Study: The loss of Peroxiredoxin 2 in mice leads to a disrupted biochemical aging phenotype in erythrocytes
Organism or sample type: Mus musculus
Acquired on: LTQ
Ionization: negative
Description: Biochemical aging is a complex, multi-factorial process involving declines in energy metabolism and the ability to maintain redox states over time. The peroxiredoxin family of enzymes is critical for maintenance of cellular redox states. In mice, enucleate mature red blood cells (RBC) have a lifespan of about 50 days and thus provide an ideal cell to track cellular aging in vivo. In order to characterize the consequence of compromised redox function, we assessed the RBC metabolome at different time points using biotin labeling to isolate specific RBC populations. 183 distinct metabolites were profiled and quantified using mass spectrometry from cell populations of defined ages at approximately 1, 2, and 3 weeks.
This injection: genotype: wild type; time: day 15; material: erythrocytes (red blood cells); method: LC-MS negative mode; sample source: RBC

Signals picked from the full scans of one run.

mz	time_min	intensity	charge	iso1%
120.3	0.11	3.3e3	-	-
372.7	0.27	2.2e3	-	-
330.6	0.32	1.5e3	-	-
316.9	0.33	2.6e3	-	-
224.1	0.39	1.3e3	-	-
316.4	0.40	1.6e3	-	-
295.2	0.43	1.3e3	-	-
222.3	0.45	1.5e3	-	-
244.9	0.46	1.9e3	-	-
118.1	0.48	2.2e3	-	-
195.0	0.49	4.6e3	-	-
117.1	0.52	9.7e3	-	-
342.8	0.53	2.6e3	1	23
324.9	0.53	1.9e3	-	-
572.8	0.53	1.7e3	-	-
805.2	0.54	3.1e3	-	-
796.5	0.54	1.7e3	-	-
274.1	0.54	1.3e3	-	-
286.9	0.55	3.0e3	-	-
293.3	0.55	1.5e3	-	-
474.2	0.55	1.3e3	-	-
309.0	0.56	4.1e3	-	-
285.1	0.56	3.5e3	-	-
432.8	0.56	1.1e4	-	-
369.1	0.56	4.5e3	-	-
556.4	0.56	2.6e3	-	-
397.1	0.56	1.5e3	-	-
352.9	0.57	1.5e4	-	-
191.1	0.57	1.1e4	-	-
522.1	0.57	1.0e4	-	-
335.0	0.57	4.4e3	1	16
291.0	0.57	2.5e3	-	-
524.2	0.57	1.6e3	-	-
443.0	0.57	1.4e3	-	-
636.7	0.57	1.3e3	-	-
618.5	0.57	1.3e3	-	-
275.0	0.58	3.9e3	-	-
351.1	0.58	1.5e3	-	-
338.1	0.59	9.6e3	-	-
468.7	0.59	3.8e3	-	-
